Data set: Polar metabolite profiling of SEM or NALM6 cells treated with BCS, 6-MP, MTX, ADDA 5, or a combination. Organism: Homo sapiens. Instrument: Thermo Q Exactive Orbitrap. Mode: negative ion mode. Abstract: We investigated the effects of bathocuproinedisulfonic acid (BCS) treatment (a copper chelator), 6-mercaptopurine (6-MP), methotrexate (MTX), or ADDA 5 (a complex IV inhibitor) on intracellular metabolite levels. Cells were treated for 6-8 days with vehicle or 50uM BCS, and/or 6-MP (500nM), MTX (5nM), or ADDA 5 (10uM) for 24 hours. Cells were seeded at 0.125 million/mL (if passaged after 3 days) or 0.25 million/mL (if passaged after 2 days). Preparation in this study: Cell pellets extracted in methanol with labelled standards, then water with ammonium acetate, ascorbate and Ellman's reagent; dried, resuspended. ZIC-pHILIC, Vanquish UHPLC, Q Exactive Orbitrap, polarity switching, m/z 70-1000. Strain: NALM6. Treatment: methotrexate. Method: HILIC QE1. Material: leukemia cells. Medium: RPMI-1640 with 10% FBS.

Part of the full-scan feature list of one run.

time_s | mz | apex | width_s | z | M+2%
529 | 123.999 | 5.3e6 | 13 | 1 | -
529 | 106.996 | 4.7e6 | 30 | - | -
529 | 155.993 | 4.2e6 | 16 | 1 | -
529 | 110.025 | 3.1e6 | 63 | - | -
529 | 88.988 | 2.1e6 | 19 | - | -
529 | 136.040 | 1.8e6 | 24 | - | -
529 | 80.965 | 1.6e6 | 24 | - | -
529 | 88.004 | 1.6e6 | 59 | - | -
529 | 196.062 | 1.5e6 | 21 | - | -
529 | 212.057 | 1.4e6 | 21 | - | -
529 | 124.040 | 1.3e6 | 14 | - | -
529 | 150.044 | 1.2e6 | 13 | - | -
529 | 109.041 | 1.1e6 | 43 | - | -
529 | 189.052 | 9.9e5 | 16 | - | -
529 | 122.025 | 9.6e5 | 63 | - | -
529 | 114.020 | 9.2e5 | 24 | - | -
529 | 152.035 | 9.0e5 | 29 | - | -
529 | 85.004 | 8.1e5 | 37 | - | -
529 | 134.047 | 7.7e5 | 27 | - | -
529 | 142.051 | 7.5e5 | 16 | - | -
529 | 153.031 | 7.3e5 | 50 | - | -
529 | 123.009 | 7.2e5 | 35 | - | -
529 | 123.057 | 7.1e5 | 16 | - | -
529 | 98.025 | 6.7e5 | 59 | - | -
529 | 172.062 | 6.3e5 | 18 | - | -
529 | 197.057 | 6.1e5 | 13 | - | -
529 | 76.970 | 5.8e5 | 22 | - | -
529 | 137.025 | 5.1e5 | 24 | - | -
529 | 160.025 | 4.8e5 | 27 | - | -
529 | 193.008 | 4.6e5 | 37 | - | -
529 | 162.041 | 4.5e5 | 24 | - | -
529 | 205.961 | 4.1e5 | 13 | - | -
529 | 198.986 | 4.0e5 | 18 | - | -
529 | 169.008 | 3.8e5 | 29 | - | -
529 | 125.036 | 3.6e5 | 32 | - | -
529 | 112.041 | 3.4e5 | 11 | - | -
529 | 112.004 | 3.3e5 | 13 | - | -
531 | 251.024 | 1.8e6 | 7 | - | -
531 | 259.057 | 8.7e5 | 5 | - | -
531 | 175.018 | 8.6e5 | 5 | - | -
531 | 153.991 | 7.3e5 | 6 | - | -
531 | 525.038 | 7.2e5 | 8 | 1 | -
531 | 273.073 | 6.6e5 | 11 | - | -
531 | 508.054 | 6.5e5 | 7 | 1 | -
531 | 212.075 | 5.1e5 | 40 | - | -
531 | 118.999 | 5.1e5 | 29 | - | -
531 | 122.991 | 5.0e5 | 26 | - | -
531 | 293.176 | 4.9e5 | 13 | - | -
531 | 214.072 | 4.8e5 | 22 | - | -
531 | 226.084 | 4.8e5 | 6 | - | -
531 | 230.067 | 4.4e5 | 8 | - | -
531 | 497.051 | 4.3e5 | 8 | 1 | -
531 | 232.083 | 4.3e5 | 8 | - | -
531 | 252.526 | 3.8e5 | 13 | - | -
531 | 260.072 | 3.6e5 | 5 | - | -
531 | 503.017 | 3.4e5 | 10 | - | -
531 | 318.047 | 3.3e5 | 13 | - | -
531 | 437.084 | 3.2e5 | 8 | 1 | -
531 | 194.046 | 3.2e5 | 29 | - | -
534 | 413.067 | 4.2e6 | 3 | 1 | 4
534 | 248.969 | 2.5e6 | 3 | 1 | -
534 | 306.057 | 2.3e6 | 3 | - | -
534 | 411.051 | 2.3e6 | 3 | - | -
534 | 291.084 | 1.9e6 | 4 | 1 | -
534 | 160.041 | 1.8e6 | 24 | - | -
534 | 140.965 | 1.7e6 | 13 | - | -
534 | 274.057 | 1.6e6 | 8 | - | -
534 | 255.233 | 1.5e6 | 3 | - | -
534 | 275.041 | 1.5e6 | 6 | - | -
534 | 335.017 | 1.4e6 | 3 | - | -
534 | 429.062 | 1.2e6 | 3 | - | -
534 | 179.046 | 1.1e6 | 18 | - | -
534 | 193.062 | 1.1e6 | 11 | - | -
534 | 425.004 | 9.8e5 | 3 | - | -
534 | 457.057 | 9.7e5 | 3 | - | -
534 | 558.065 | 9.6e5 | 3 | - | -
534 | 319.079 | 9.0e5 | 3 | 1 | -
534 | 336.106 | 9.0e5 | 6 | - | -
534 | 247.094 | 9.0e5 | 3 | - | -
534 | 341.045 | 9.0e5 | 4 | - | -
534 | 245.972 | 8.4e5 | 3 | - | -
534 | 365.084 | 8.4e5 | 16 | - | -
534 | 290.991 | 7.3e5 | 3 | - | -
534 | 374.086 | 7.2e5 | 3 | - | -
534 | 265.057 | 7.0e5 | 3 | - | -
534 | 199.991 | 6.9e5 | 21 | - | -
534 | 458.041 | 6.8e5 | 11 | - | -
534 | 308.069 | 6.7e5 | 3 | - | -
534 | 175.033 | 6.7e5 | 5 | - | -
534 | 382.966 | 6.4e5 | 3 | - | -
534 | 531.987 | 6.3e5 | 3 | - | -
534 | 197.996 | 6.1e5 | 5 | - | -
534 | 319.031 | 6.1e5 | 6 | 1 | -
534 | 308.982 | 6.0e5 | 3 | - | -
534 | 259.977 | 6.0e5 | 3 | - | -
534 | 178.051 | 5.8e5 | 18 | - | -
534 | 276.988 | 5.7e5 | 3 | - | -
534 | 364.070 | 5.6e5 | 11 | - | -
534 | 534.959 | 5.4e5 | 3 | - | -
534 | 395.056 | 5.1e5 | 3 | - | -
